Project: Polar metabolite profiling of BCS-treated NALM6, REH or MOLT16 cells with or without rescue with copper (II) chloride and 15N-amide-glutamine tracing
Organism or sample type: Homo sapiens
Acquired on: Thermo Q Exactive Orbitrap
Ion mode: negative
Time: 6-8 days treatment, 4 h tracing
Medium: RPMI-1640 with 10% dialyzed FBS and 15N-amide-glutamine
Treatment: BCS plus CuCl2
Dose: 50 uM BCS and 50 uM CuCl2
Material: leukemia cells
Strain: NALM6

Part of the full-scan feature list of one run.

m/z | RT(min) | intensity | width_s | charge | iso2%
766.540 | 1.78 | 1.0e6 | 6 | - | -
265.148 | 1.78 | 9.6e5 | 4 | 1 | 7
336.328 | 1.78 | 9.0e5 | 3 | - | -
788.546 | 1.78 | 8.6e5 | 10 | 1 | -
276.988 | 1.78 | 8.3e5 | 3 | 1 | 9
792.540 | 1.78 | 7.7e5 | 6 | 1 | -
846.588 | 1.78 | 7.2e5 | 6 | 1 | -
281.249 | 1.78 | 7.2e5 | 4 | 1 | -
275.980 | 1.78 | 6.5e5 | 3 | - | -
818.557 | 1.78 | 6.0e5 | 6 | - | -
180.014 | 1.78 | 6.0e5 | 15 | - | -
308.982 | 1.78 | 5.8e5 | 14 | 1 | -
339.200 | 1.78 | 5.5e5 | 4 | 1 | -
227.203 | 1.78 | 5.1e5 | 3 | - | -
870.587 | 1.78 | 4.7e5 | 4 | - | -
447.135 | 1.78 | 4.6e5 | 3 | - | -
722.514 | 1.78 | 4.6e5 | 6 | 1 | -
868.572 | 1.78 | 4.5e5 | 6 | 1 | -
842.556 | 1.78 | 4.4e5 | 6 | 1 | -
260.993 | 1.78 | 4.4e5 | 3 | - | -
297.154 | 1.78 | 3.9e5 | 6 | 1 | -
764.525 | 1.78 | 3.8e5 | 6 | 1 | -
747.519 | 1.78 | 3.6e5 | 13 | - | -
259.985 | 1.78 | 3.5e5 | 3 | - | -
224.003 | 1.78 | 3.3e5 | 3 | - | -
748.527 | 1.78 | 3.3e5 | 6 | - | -
312.291 | 1.78 | 3.2e5 | 7 | 1 | -
861.550 | 1.78 | 3.1e5 | 6 | 1 | -
185.970 | 1.78 | 2.4e5 | 15 | - | -
151.982 | 1.78 | 2.2e5 | 12 | - | -
241.218 | 1.78 | 2.1e5 | 9 | - | -
738.509 | 1.78 | 2.1e5 | 4 | - | -
269.249 | 1.78 | 2.1e5 | 4 | - | -
455.973 | 1.78 | 2.1e5 | 18 | - | -
305.019 | 1.78 | 2.0e5 | 3 | - | -
423.226 | 1.78 | 1.8e5 | 9 | 1 | -
365.989 | 1.78 | 1.6e5 | 5 | - | -
94.753 | 1.78 | 1.6e5 | 13 | - | -
253.218 | 1.78 | 1.6e5 | 12 | - | -
382.997 | 1.78 | 1.6e5 | 13 | - | -
378.806 | 1.78 | 1.6e5 | 9 | - | -
268.983 | 1.78 | 1.5e5 | 5 | - | -
257.990 | 1.78 | 1.5e5 | 13 | - | -
105.752 | 1.78 | 1.5e5 | 13 | - | -
298.943 | 1.80 | 2.1e6 | 6 | 1 | 4
279.160 | 1.80 | 2.6e5 | 9 | 1 | -
485.993 | 1.82 | 3.3e5 | 7 | 1 | -
391.024 | 1.82 | 3.2e5 | 17 | 1 | -
155.994 | 1.88 | 7.7e5 | 15 | - | -
168.967 | 1.88 | 2.1e5 | 13 | - | -
212.003 | 1.88 | 2.1e5 | 31 | - | -
244.009 | 1.88 | 1.9e5 | 14 | - | -
226.007 | 1.88 | 1.9e5 | 10 | - | -
293.176 | 1.90 | 2.5e6 | 12 | 1 | 2
309.171 | 1.90 | 9.8e5 | 11 | - | -
374.246 | 1.90 | 9.8e5 | 13 | - | -
352.971 | 1.90 | 3.0e5 | 19 | 1 | -
265.029 | 1.90 | 5.8e5 | 7 | - | -
408.981 | 1.90 | 4.7e5 | 16 | - | -
422.974 | 1.90 | 4.3e5 | 13 | - | -
83.025 | 1.93 | 7.6e5 | 6 | - | -
423.021 | 1.95 | 1.9e5 | 6 | - | -
454.969 | 1.95 | 9.9e5 | 10 | - | -
364.986 | 1.95 | 8.5e5 | 13 | - | -
307.989 | 1.95 | 8.4e5 | 14 | - | -
381.012 | 1.95 | 7.3e5 | 4 | - | -
276.988 | 1.95 | 5.9e5 | 3 | - | -
763.561 | 1.95 | 4.7e5 | 9 | 1 | -
275.980 | 1.95 | 4.6e5 | 3 | - | -
847.590 | 1.95 | 4.2e5 | 6 | - | -
335.010 | 1.95 | 4.2e5 | 6 | - | -
870.587 | 1.95 | 4.1e5 | 9 | - | -
379.033 | 1.95 | 4.1e5 | 5 | 1 | -
456.975 | 1.95 | 4.0e5 | 7 | 1 | 38
248.081 | 1.95 | 3.9e5 | 6 | - | -
819.559 | 1.95 | 3.6e5 | 6 | - | -
199.171 | 1.95 | 3.0e5 | 45 | - | -
420.034 | 1.95 | 2.5e5 | 18 | - | -
822.579 | 1.95 | 2.5e5 | 6 | - | -
349.978 | 1.95 | 2.4e5 | 10 | - | -
310.175 | 1.95 | 2.3e5 | 11 | - | -
375.249 | 1.95 | 2.3e5 | 13 | 1 | -
393.023 | 1.95 | 2.1e5 | 10 | 1 | -
205.161 | 1.95 | 2.1e5 | 34 | - | -
336.022 | 1.95 | 1.8e5 | 9 | - | -
185.156 | 1.95 | 1.8e5 | 18 | - | -
768.552 | 1.95 | 1.8e5 | 6 | - | -
337.331 | 1.95 | 1.8e5 | 6 | - | -
786.531 | 1.95 | 1.6e5 | 9 | - | -
378.974 | 1.95 | 1.5e5 | 14 | - | -
378.812 | 1.95 | 1.5e5 | 12 | - | -
845.574 | 1.95 | 1.5e5 | 9 | - | -
639.900 | 2.00 | 1.7e5 | 6 | - | -
258.008 | 2.00 | 3.7e5 | 12 | 1 | -
350.985 | 2.00 | 1.5e5 | 21 | - | -
157.125 | 2.03 | 1.5e6 | 33 | - | -
171.140 | 2.03 | 5.3e5 | 31 | - | -
172.959 | 2.05 | 2.6e5 | 27 | - | -
132.058 | 2.10 | 1.9e6 | 6 | - | -
148.053 | 2.10 | 1.4e6 | 9 | - | -
